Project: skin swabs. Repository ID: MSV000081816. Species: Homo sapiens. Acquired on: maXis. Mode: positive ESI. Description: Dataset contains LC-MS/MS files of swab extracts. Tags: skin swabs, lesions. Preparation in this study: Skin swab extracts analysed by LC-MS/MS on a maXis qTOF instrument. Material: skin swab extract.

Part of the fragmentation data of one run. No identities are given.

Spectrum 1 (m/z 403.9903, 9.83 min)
181.9535 ... 12
228.1215 ... 100
229.1207 ... 9
260.0077 ... 10
287.0824 ... 9
288.0742 ... 4
305.2505 ... 12
317.1880 ... 4
320.0118 ... 3
356.1113 ... 8
402.1566 ... 7

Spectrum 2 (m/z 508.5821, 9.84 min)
198.0381 ... 2
216.0949 ... 2
228.1178 ... 6
253.2586 ... 4
254.2530 ... 2
255.8149 ... 1
257.3084 ... 3
265.1968 ... 3
270.3182 ... 3
272.3170 ... 2
282.2839 ... 2
282.3192 ... 5
283.2741 ... 2
297.3580 ... 2
298.3452 ... 6
300.1869 ... 2
302.9360 ... 2
303.0070 ... 2
328.9320 ... 2
329.1974 ... 3
333.0045 ... 2
382.6964 ... 2
390.0696 ... 3
391.1976 ... 2
393.0738 ... 2
393.2154 ... 2
448.3851 ... 2
460.1276 ... 3
466.7393 ... 3
471.0544 ... 2
475.7866 ... 3
488.3823 ... 2
506.0053 ... 2
506.5181 ... 2
506.5708 ... 12
508.5814 ... 100

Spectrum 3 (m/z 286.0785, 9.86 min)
80.9443 ... 26
90.9738 ... 8
107.9660 ... 10
167.0825 ... 11
200.0820 ... 7
215.8889 ... 4
217.0758 ... 4
228.1195 ... 100
229.1105 ... 10
286.0756 ... 6

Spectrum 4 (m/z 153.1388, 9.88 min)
97.0731 ... 6
153.1382 ... 100

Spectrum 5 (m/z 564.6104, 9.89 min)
198.8562 ... 4
200.8567 ... 5
203.1474 ... 5
216.9200 ... 4
228.1188 ... 13
237.9590 ... 4
256.8109 ... 3
282.2781 ... 10
283.2795 ... 6
294.3172 ... 1
296.3233 ... 6
298.3406 ... 10
308.8549 ... 5
310.3050 ... 3
312.3258 ... 7
325.8430 ... 5
356.9912 ... 6
361.2748 ... 5
410.0055 ... 3
437.3457 ... 2
440.3440 ... 2
484.9589 ... 5
497.3766 ... 4
504.0201 ... 4
523.0168 ... 3
531.3260 ... 5
535.3245 ... 5
560.0724 ... 4
561.9521 ... 3
562.5874 ... 5
562.6710 ... 3
562.8716 ... 2
564.6068 ... 100

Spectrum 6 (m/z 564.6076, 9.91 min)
158.9927 ... 4
198.8636 ... 4
227.0224 ... 2
228.1183 ... 5
264.9687 ... 3
266.8502 ... 3
281.8348 ... 2
282.2709 ... 4
298.3478 ... 10
298.9212 ... 3
307.8719 ... 2
309.1372 ... 5
312.3291 ... 3
332.7685 ... 2
335.8393 ... 2
349.8306 ... 2
371.9525 ... 3
388.8776 ... 4
430.6849 ... 3
446.9929 ... 5
518.9550 ... 2
530.8730 ... 3
562.4938 ... 4
562.6151 ... 6
564.6100 ... 100

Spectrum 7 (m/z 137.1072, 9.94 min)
110.0549 ... 8
137.1069 ... 100

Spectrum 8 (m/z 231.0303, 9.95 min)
120.9598 ... 4
121.9695 ... 4
130.9652 ... 4
131.9659 ... 8
148.0893 ... 3
148.9720 ... 14
158.9712 ... 23
162.0093 ... 5
164.0028 ... 2
167.9532 ... 4
171.9918 ... 100
172.0229 ... 4
173.0003 ... 4
173.9869 ... 24
181.0085 ... 5
182.9989 ... 3
184.9643 ... 4
187.1191 ... 4
189.1102 ... 5
190.0024 ... 4
191.1265 ... 4
202.1347 ... 3
213.1170 ... 3
231.0287 ... 14

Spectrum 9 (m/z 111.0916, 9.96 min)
81.9365 ... 8
84.9440 ... 9
84.9969 ... 13
88.0041 ... 9
97.0102 ... 12
98.9598 ... 7
103.0153 ... 9
111.0917 ... 100

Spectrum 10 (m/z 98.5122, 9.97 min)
77.0008 ... 22
77.9983 ... 57
78.9955 ... 25
82.9962 ... 56
83.9960 ... 36
87.0039 ... 100
88.0056 ... 46
89.0022 ... 36
90.0058 ... 30
90.9266 ... 12
92.9993 ... 7
96.0074 ... 17
97.0070 ... 68

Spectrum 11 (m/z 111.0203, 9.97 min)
77.9899 ... 3
83.9967 ... 7
87.0034 ... 17
88.0047 ... 14
89.0011 ... 11
90.0080 ... 15
91.0071 ... 5
96.0123 ... 4
96.9970 ... 3
98.0069 ... 9
98.9631 ... 7
99.0122 ... 37
100.0147 ... 16
101.0097 ... 6
103.0876 ... 3
106.0187 ... 3
109.0191 ... 3
111.0201 ... 100

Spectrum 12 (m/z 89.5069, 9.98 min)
77.9970 ... 13
78.0154 ... 3
82.9981 ... 28
87.0040 ... 100
87.0886 ... 5
88.0045 ... 42

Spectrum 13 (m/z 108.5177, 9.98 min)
77.9983 ... 22
82.9968 ... 24
86.0053 ... 20
87.0037 ... 100
89.0097 ... 34
89.0527 ... 4
89.1036 ... 5
98.0177 ... 45
99.9402 ... 16
100.9126 ... 4

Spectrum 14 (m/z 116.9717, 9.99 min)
84.9437 ... 39
98.9576 ... 29
99.9715 ... 44
104.0113 ... 43
108.9625 ... 51
109.9618 ... 60
110.9892 ... 43
113.9608 ... 49
116.9723 ... 100

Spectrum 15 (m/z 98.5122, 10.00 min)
78.0020 ... 44
78.9993 ... 55
79.0641 ... 15
79.0803 ... 5
81.9414 ... 42
82.9968 ... 100
83.9969 ... 32
86.9428 ... 37
87.0074 ... 87
90.0092 ... 39
90.9467 ... 29
96.0078 ... 29

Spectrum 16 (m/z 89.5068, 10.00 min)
77.9986 ... 46
78.9980 ... 13
82.9976 ... 31
87.0036 ... 100
